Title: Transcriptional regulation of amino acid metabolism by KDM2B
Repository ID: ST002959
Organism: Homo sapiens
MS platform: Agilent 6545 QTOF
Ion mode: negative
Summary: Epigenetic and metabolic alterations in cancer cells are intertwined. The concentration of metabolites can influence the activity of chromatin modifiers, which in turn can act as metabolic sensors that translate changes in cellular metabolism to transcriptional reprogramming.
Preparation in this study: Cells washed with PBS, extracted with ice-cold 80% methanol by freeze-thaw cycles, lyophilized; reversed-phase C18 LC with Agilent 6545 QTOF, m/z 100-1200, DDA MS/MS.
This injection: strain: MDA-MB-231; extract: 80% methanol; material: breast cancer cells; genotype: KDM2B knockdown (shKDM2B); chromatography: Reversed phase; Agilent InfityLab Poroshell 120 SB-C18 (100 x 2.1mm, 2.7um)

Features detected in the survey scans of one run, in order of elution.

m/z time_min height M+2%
677.046 14.88 4.9e4 -
695.035 14.88 4.5e4 -
729.019 14.88 4.4e4 -
371.015 14.88 3.8e4 -
502.995 14.89 6.8e4 -
511.002 14.89 6.0e4 -
374.990 14.89 3.4e4 -
659.015 14.89 3.4e4 -
535.002 14.90 6.8e4 -
540.992 14.90 6.4e4 -
593.026 14.90 5.2e4 -
649.011 14.90 4.3e4 -
707.055 14.90 4.1e4 -
689.025 14.90 3.3e4 -
311.223 14.91 8.5e4 -
315.255 14.91 3.4e4 -
669.017 14.93 8.2e4 -
503.014 14.93 6.5e4 -
249.153 14.93 6.4e4 -
543.008 14.93 5.5e4 -
285.126 14.94 2.3e5 -
507.007 14.94 6.1e4 -
393.098 14.95 6.9e4 -
343.159 14.95 4.7e4 -
415.021 14.96 4.9e4 -
593.044 14.96 4.4e4 -
641.026 14.96 4.0e4 -
377.258 14.96 3.9e4 -
625.031 14.96 3.7e4 -
637.012 14.96 9.2e4 -
561.036 14.96 5.6e4 -
470.989 14.96 4.9e4 -
729.057 14.96 3.7e4 -
333.079 14.97 9.9e4 -
434.989 14.97 4.5e4 -
709.050 14.97 3.3e4 -
341.179 14.98 1.1e5 -
679.022 14.98 5.3e4 78
353.180 14.98 4.4e4 -
565.012 14.99 8.5e4 -
545.006 14.99 5.5e4 -
477.018 14.99 4.9e4 -
283.001 14.99 4.0e4 -
649.034 14.99 3.8e4 -
623.036 14.99 3.6e4 -
172.031 14.99 3.6e4 -
547.021 15.00 6.4e4 -
609.019 15.00 5.9e4 -
500.999 15.00 5.8e4 -
489.017 15.00 5.6e4 -
575.015 15.00 5.5e4 -
538.995 15.00 4.6e4 -
743.035 15.00 4.1e4 -
793.030 15.00 3.6e4 -
257.006 15.00 3.3e4 -
215.042 15.01 6.5e4 -
495.008 15.01 6.4e4 -
415.002 15.01 4.0e4 -
476.998 15.02 4.4e4 -
713.023 15.02 3.5e4 -
357.229 15.03 3.5e4 -
396.992 15.03 3.5e4 -
443.014 15.03 4.5e4 -
184.983 15.04 4.6e4 -
315.182 15.04 4.3e4 -
729.018 15.04 4.2e4 -
311.132 15.05 1.1e5 -
502.995 15.05 5.4e4 -
539.015 15.05 4.8e4 -
278.052 15.05 3.5e4 -
308.051 15.05 3.4e4 -
188.932 15.06 8.5e4 -
287.223 15.06 8.4e4 -
475.021 15.06 4.7e4 -
273.207 15.06 3.6e4 -
466.996 15.07 5.9e4 -
511.002 15.07 5.8e4 -
488.999 15.07 5.0e4 -
393.018 15.07 3.4e4 -
241.181 15.08 4.4e4 -
625.030 15.08 3.4e4 -
278.058 15.08 3.4e4 -
102.947 15.08 1.1e5 -
715.041 15.08 6.4e4 -
687.005 15.08 5.7e4 -
418.996 15.08 5.2e4 -
747.047 15.08 4.7e4 -
351.185 15.08 4.6e4 -
547.002 15.09 6.1e4 -
509.005 15.09 5.3e4 -
497.006 15.09 5.0e4 -
681.017 15.09 4.0e4 -
709.052 15.09 3.6e4 -
701.022 15.10 6.4e4 -
589.011 15.10 5.4e4 -
445.011 15.10 5.1e4 -
392.998 15.10 3.4e4 -
345.169 15.11 5.7e4 -
501.037 15.11 5.3e4 -
617.026 15.11 4.7e4 -
458.990 15.11 4.6e4 -
435.007 15.11 4.5e4 -
371.015 15.11 3.7e4 -
627.049 15.12 4.3e4 -
269.006 15.12 3.9e4 -
423.112 15.12 3.8e4 -
285.207 15.13 1.1e5 -
238.037 15.13 3.8e4 -
727.041 15.13 3.3e4 -
215.165 15.14 2.8e5 -
483.109 15.14 8.5e4 -
719.013 15.14 4.6e4 -
476.999 15.14 4.2e4 -
622.994 15.14 3.8e4 -
807.045 15.14 3.6e4 -
343.213 15.15 2.5e5 -
498.291 15.15 2.5e5 -
625.010 15.15 3.6e4 -
269.131 15.16 2.7e5 -
243.196 15.16 1.2e5 -
629.025 15.16 6.0e4 -
565.012 15.16 5.9e4 -
347.053 15.16 3.3e4 -
765.037 15.17 4.9e4 -
296.617 15.17 4.0e4 -
395.014 15.17 3.4e4 -
457.010 15.18 4.7e4 -
284.223 15.18 3.6e4 -
525.029 15.19 1.2e5 -
499.003 15.19 4.9e4 -
161.044 15.19 4.7e4 -
364.068 15.19 4.6e4 -
461.080 15.20 2.1e5 31
493.091 15.20 1.8e5 -
447.086 15.20 1.6e5 -
539.114 15.20 7.1e4 -
381.107 15.20 6.4e4 -
538.117 15.20 6.0e4 -
469.111 15.20 5.8e4 -
477.018 15.20 4.2e4 -
638.159 15.20 4.1e4 -
435.008 15.20 4.0e4 -
553.130 15.20 3.9e4 -
851.214 15.20 3.8e4 -
331.249 15.20 3.6e4 -
639.028 15.20 3.4e4 -
173.027 15.21 1.6e5 -
663.029 15.21 4.8e4 -
621.018 15.21 4.1e4 -
611.016 15.21 3.7e4 -
623.035 15.21 3.7e4 -
751.019 15.22 5.2e4 -
363.072 15.22 4.1e4 -
315.254 15.23 9.6e4 -
543.008 15.23 4.7e4 -
545.024 15.23 4.6e4 -
779.052 15.23 4.4e4 -
384.994 15.23 3.5e4 -
321.211 15.24 6.3e4 -
497.024 15.24 4.6e4 -
324.992 15.24 3.5e4 -
563.034 15.25 5.4e4 -
206.050 15.26 1.0e5 -
488.999 15.26 5.1e4 -
501.036 15.26 4.4e4 -
406.995 15.26 3.5e4 -
470.989 15.26 3.5e4 -
713.022 15.26 3.3e4 -
469.029 15.27 5.6e4 -
615.008 15.27 5.5e4 -
227.165 15.27 4.0e4 -
311.223 15.27 1.2e5 -
340.188 15.27 8.2e4 -
243.160 15.27 3.9e4 -
283.192 15.29 7.2e4 -
733.029 15.29 5.6e4 -
615.048 15.29 5.6e4 -
533.005 15.29 5.3e4 -
547.003 15.29 5.2e4 -
286.997 15.29 4.6e4 -
509.024 15.29 4.5e4 -
461.005 15.29 4.3e4 -
489.017 15.29 3.5e4 -
493.011 15.29 4.4e4 -
584.999 15.29 4.4e4 -
582.343 15.29 4.3e4 -
403.002 15.29 4.0e4 -
595.021 15.29 3.9e4 -
463.001 15.29 3.9e4 -
729.054 15.29 3.9e4 -
565.050 15.30 4.9e4 -
540.992 15.30 3.9e4 -
247.170 15.32 4.6e4 -
355.195 15.34 7.3e4 -
327.218 15.34 4.3e4 -
511.002 15.34 3.3e4 -
349.056 15.35 7.1e4 -
659.015 15.35 3.4e4 -
603.008 15.35 3.4e4 -
445.031 15.36 3.5e4 -
